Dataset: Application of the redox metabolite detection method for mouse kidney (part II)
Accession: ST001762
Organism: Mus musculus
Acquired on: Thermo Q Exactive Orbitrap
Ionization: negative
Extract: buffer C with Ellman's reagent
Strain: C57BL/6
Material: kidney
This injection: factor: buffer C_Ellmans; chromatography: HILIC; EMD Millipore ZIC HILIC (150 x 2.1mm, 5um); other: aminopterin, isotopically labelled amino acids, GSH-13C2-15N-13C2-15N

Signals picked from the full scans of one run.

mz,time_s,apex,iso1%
80.965,316,2.1e5,-
197.006,316,2.0e5,-
217.036,316,1.8e5,-
763.567,316,1.7e5,-
87.884,316,1.6e5,-
228.205,316,1.4e5,-
170.010,316,1.3e5,-
583.016,318,6.3e5,-
187.049,318,3.1e5,-
221.012,318,2.5e5,-
88.004,318,1.8e5,-
394.916,318,1.4e5,-
597.008,319,1.2e5,-
574.969,319,2.0e5,-
144.030,319,1.7e5,-
394.923,319,1.4e5,-
205.160,319,1.3e5,-
249.150,319,1.3e5,-
494.891,319,9.4e4,-
595.011,321,1.0e6,24
87.009,321,5.8e5,-
71.014,321,5.7e5,-
96.970,321,1.9e5,-
343.968,321,1.7e5,-
245.114,321,1.5e5,-
137.036,321,1.2e5,-
237.062,321,1.0e5,-
394.750,321,1.0e5,-
253.119,321,9.8e4,-
315.034,321,9.4e4,-
360.072,322,6.0e5,18
244.051,322,2.4e5,-
197.977,322,2.4e5,-
584.018,322,1.9e5,-
150.002,322,1.8e5,-
87.885,322,1.4e5,-
360.050,322,1.0e5,-
245.048,323,8.8e5,-
394.931,323,3.0e5,-
122.968,323,1.9e5,-
154.088,323,1.3e5,-
72.993,323,1.3e5,-
270.976,323,1.3e5,-
222.982,323,1.2e5,-
431.588,323,1.1e5,-
590.942,323,1.1e5,-
347.044,323,9.8e4,-
143.108,325,1.0e6,-
148.994,325,3.9e5,-
89.014,325,2.4e5,-
148.033,325,2.3e5,-
171.988,325,1.3e5,-
255.032,325,1.2e5,-
221.020,325,1.0e5,-
235.082,326,2.5e5,-
217.036,326,2.5e5,-
269.249,326,2.0e5,-
297.153,326,1.7e5,-
89.002,326,1.6e5,-
251.004,326,1.6e5,-
245.030,326,1.6e5,-
192.998,326,1.5e5,-
490.953,326,1.4e5,-
229.959,326,1.3e5,-
587.997,326,1.3e5,-
239.140,326,1.1e5,-
337.022,326,1.1e5,-
257.089,326,9.9e4,-
89.034,328,2.9e5,-
99.009,328,2.5e5,-
399.237,328,2.2e5,-
157.087,328,1.4e5,-
372.957,328,1.1e5,-
117.056,328,9.6e4,-
128.035,329,1.2e6,-
115.076,329,6.0e5,-
93.035,329,1.5e5,-
288.041,329,1.4e5,-
395.008,329,1.3e5,-
301.057,329,1.2e5,-
273.006,329,1.0e5,-
375.024,329,9.9e4,-
283.104,331,3.6e5,17
115.021,331,3.1e5,-
193.062,331,2.6e5,-
161.009,331,2.0e5,-
274.980,331,1.1e5,-
425.989,331,1.0e5,-
388.081,331,1.0e5,-
270.135,331,9.4e4,-
103.015,332,9.6e5,-
221.012,332,4.2e5,-
402.074,332,2.5e5,-
288.986,332,2.1e5,-
239.077,332,1.5e5,-
96.970,332,1.4e5,-
386.082,332,1.3e5,-
205.160,332,1.2e5,-
87.885,332,1.1e5,-
235.171,332,9.8e4,-
289.038,333,3.9e5,-
418.943,333,1.5e5,-
257.089,333,1.3e5,-
387.078,334,5.2e5,-
113.024,334,5.1e5,-
255.097,334,2.1e5,-
306.058,334,1.3e5,-
585.980,334,1.3e5,-
151.981,334,1.0e5,-
199.010,334,1.0e5,-
394.089,334,9.7e4,-
290.093,335,4.7e5,-
157.123,335,9.8e5,-
161.046,335,9.4e5,-
485.169,335,2.3e5,28
269.125,335,2.3e5,-
142.087,335,1.8e5,-
297.883,335,1.7e5,-
72.993,335,1.7e5,-
324.167,335,1.7e5,-
229.049,335,1.6e5,-
431.588,335,1.4e5,-
105.936,335,1.3e5,-
137.941,335,1.2e5,-
356.999,335,1.1e5,-
297.047,335,9.7e4,-
112.986,335,9.7e4,-
114.020,335,9.4e4,-
89.028,337,9.2e5,-
89.029,337,4.5e5,-
215.054,337,3.2e5,-
224.011,337,3.0e5,-
391.065,337,2.8e5,-
159.030,337,2.1e5,-
387.152,337,1.9e5,-
456.940,337,1.9e5,-
146.046,337,1.7e5,-
295.885,337,1.7e5,-
89.037,337,1.5e5,-
187.073,337,1.4e5,-
131.035,337,1.1e5,-
227.104,337,9.4e4,-
393.085,338,4.3e5,-
221.012,338,2.7e5,-
395.137,338,1.5e5,-
143.035,338,1.4e5,-
182.010,338,1.3e5,-
392.089,338,1.3e5,-
547.974,338,1.2e5,-
354.141,339,2.3e5,-
137.105,340,6.4e5,-
460.901,340,2.2e5,-
195.049,340,2.1e5,-
135.971,341,7.5e5,-
458.903,341,4.5e5,-
294.994,341,4.0e5,3
266.028,341,1.2e5,-
426.019,341,1.0e5,-
279.109,341,1.0e5,-
349.082,341,9.9e4,-
99.009,343,3.9e5,-
154.087,343,1.4e5,-
158.127,343,9.8e4,-
350.993,344,1.4e5,33
257.996,344,1.1e5,-
293.997,345,1.2e5,-
685.031,347,1.1e5,-
155.993,347,1.3e5,-
265.025,348,1.2e6,-
142.999,348,4.1e5,-
86.000,348,1.7e5,-
415.009,348,1.7e5,-
160.098,348,1.6e5,-
111.009,350,8.7e5,-
459.601,350,1.9e5,38
305.030,350,1.1e5,-
199.991,350,1.1e5,-
236.005,353,9.7e5,-
152.002,353,4.1e5,-
470.111,353,2.3e5,25
366.039,353,2.2e5,35
330.070,353,1.6e5,-
557.138,353,1.5e5,-
598.082,354,2.8e5,-
351.057,354,2.1e5,-
470.190,354,3.0e5,26
334.078,354,2.4e5,-
158.119,354,1.9e5,-
128.030,354,1.9e5,-
253.031,354,1.6e5,-
184.098,354,1.4e5,-
406.070,354,1.3e5,-
100.004,354,1.1e5,-
352.089,356,5.1e5,-
386.974,356,2.3e5,-
120.999,356,2.1e5,-
158.127,356,1.1e5,-
182.989,356,9.6e4,-
174.013,357,5.3e5,-
321.001,357,4.2e5,22
231.014,357,2.3e5,-
568.108,357,1.3e5,-
264.109,357,1.2e5,-
405.066,358,8.2e5,-
355.053,359,4.7e5,19
197.031,359,4.2e5,-
452.593,359,2.9e5,27
337.041,359,2.3e5,-
234.034,359,1.3e5,-
74.025,359,1.2e5,-
213.113,359,1.1e5,-
177.041,359,1.1e5,-
142.999,360,1.3e6,-
116.035,360,8.7e5,-
123.999,360,7.6e5,-
155.002,360,7.0e5,-
241.020,360,6.1e5,11
150.002,360,4.7e5,-
231.099,360,2.1e5,-
141.017,360,1.6e5,-
405.171,360,1.1e5,-
276.999,360,1.0e5,-
233.030,361,1.2e6,-
378.988,362,9.0e5,17
99.009,362,8.4e5,-
217.083,362,6.1e5,-
163.025,362,5.5e5,-
535.154,362,5.4e5,31
165.997,362,3.3e5,-
291.008,362,3.1e5,24
230.115,362,2.1e5,-
102.056,362,1.8e5,-
232.006,362,1.5e5,-
365.011,362,1.4e5,-
408.091,362,1.2e5,-
175.014,362,1.2e5,-
205.160,362,1.1e5,-
248.021,362,1.1e5,-
388.101,362,9.8e4,-
111.020,363,1.0e6,-
142.015,363,6.2e5,-
196.073,363,5.3e5,-
347.037,363,4.3e5,17
150.017,363,4.1e5,-
244.007,363,3.7e5,-
287.997,363,2.5e5,-
240.124,363,2.0e5,-
129.032,363,2.0e5,-
460.608,363,1.7e5,-
285.146,363,1.7e5,-
245.114,363,1.4e5,-
133.014,363,1.2e5,-
258.135,363,1.1e5,-
159.030,363,1.1e5,-
496.067,363,1.1e5,-
257.996,363,1.0e5,-
144.002,363,1.0e5,-
289.056,364,5.9e5,16
396.116,364,5.5e5,18
418.098,364,1.3e5,-
204.087,364,6.6e5,-
147.066,364,6.5e5,-
319.079,364,6.3e5,18
331.072,364,5.1e5,19
149.045,364,3.8e5,-
268.070,364,3.2e5,-
136.028,364,3.0e5,-
129.056,364,2.1e5,-
449.240,364,2.1e5,10
322.115,364,2.0e5,-
424.579,364,1.9e5,-
204.025,364,1.9e5,-
475.352,364,1.5e5,-
353.009,364,1.4e5,-
139.051,364,1.3e5,-
185.118,364,1.2e5,-
325.114,364,1.0e5,-
324.073,364,1.0e5,-
384.153,366,1.3e6,14
244.094,366,7.3e5,13
126.905,366,6.4e5,-
103.040,366,6.3e5,-
179.076,366,5.8e5,19
137.025,366,4.4e5,-
441.090,366,3.9e5,-
344.036,366,2.9e5,26
128.041,366,2.4e5,-
203.033,366,2.1e5,-
215.838,366,2.0e5,-
191.039,366,1.9e5,-
267.089,366,1.9e5,-
279.233,366,1.7e5,-
433.114,366,1.6e5,-
318.932,366,1.5e5,-
281.114,366,1.5e5,-
356.129,366,1.4e5,-
652.236,366,1.3e5,-
294.179,366,1.1e5,-
265.119,366,1.1e5,-
199.991,366,1.0e5,-
227.005,366,9.4e4,-
406.135,367,3.0e5,-
389.820,367,1.1e5,-
96.970,367,3.2e5,-
134.082,367,2.8e5,-
339.049,367,2.7e5,16
387.821,367,2.1e5,-
282.111,367,1.4e5,-
176.969,367,1.4e5,-
177.077,367,1.2e5,-
260.988,367,1.2e5,-
463.072,367,1.1e5,-
112.988,369,1.1e6,-
144.030,369,1.1e6,-
145.014,369,8.0e5,-
102.020,369,5.0e5,-
393.073,369,2.8e5,-
283.069,369,2.3e5,-
78.959,369,2.1e5,-
290.088,369,1.9e5,-
88.040,369,1.7e5,-
373.023,369,1.3e5,-
137.941,369,1.2e5,-
107.991,369,1.2e5,-
219.015,369,9.7e4,-
98.490,369,9.5e4,-
339.058,370,3.0e5,16
357.060,370,2.0e5,7
85.030,370,9.6e5,-
117.075,370,4.9e5,-
203.020,370,2.4e5,-
216.088,370,2.4e5,-
389.013,370,2.3e5,20
425.569,370,2.2e5,-
378.042,370,1.2e5,-
114.020,370,1.1e5,-
305.063,371,9.9e4,-
130.023,372,6.2e5,-
175.018,372,3.7e5,-
263.376,372,2.5e5,28
173.540,372,2.2e5,-
347.067,372,1.9e5,21
361.089,372,1.8e5,18
335.074,372,1.2e5,-
114.936,372,1.2e5,-
368.069,372,1.0e5,-
320.162,373,3.0e5,19
495.120,373,1.6e5,-
126.020,373,8.8e5,-
100.053,373,3.5e5,-
318.047,373,3.4e5,19
83.014,373,3.2e5,-
364.053,373,2.7e5,19
340.071,373,1.8e5,-
322.060,373,1.3e5,24
379.100,375,5.1e5,17
88.988,375,1.5e5,-
294.102,375,9.8e4,-
395.060,376,3.7e5,-
96.977,376,3.3e5,-
154.058,376,3.2e5,-
135.945,376,2.8e5,-
145.034,376,1.3e5,-
396.052,376,1.2e5,-
235.122,376,1.0e5,-
460.102,376,1.0e5,-
146.547,376,9.6e4,-
274.000,378,1.2e6,15
330.047,378,1.0e6,-
432.085,378,9.8e5,28
175.025,378,3.4e5,-
202.109,378,2.9e5,-
194.991,378,2.5e5,-
103.999,378,2.4e5,-
225.065,378,1.8e5,-
105.936,378,1.8e5,-
93.035,378,1.7e5,-
215.093,379,1.5e5,-
308.078,379,1.3e5,-
340.104,381,4.2e5,19
338.073,381,3.6e5,20
328.028,381,3.0e5,-
224.011,381,2.4e5,-
865.183,381,2.0e5,32
228.993,381,1.9e5,-
159.078,381,1.3e5,-
265.093,381,1.0e5,-
418.184,381,9.9e4,29
249.055,382,1.6e5,-
146.046,382,1.2e6,-
100.986,382,1.1e6,-
101.024,382,7.8e5,-
177.092,382,2.5e5,-
272.002,382,9.5e4,-
359.002,384,1.1e6,-
135.971,384,8.1e5,-
226.997,384,5.9e5,-
137.036,384,2.9e5,-
173.057,384,2.0e5,-
255.019,384,1.9e5,-
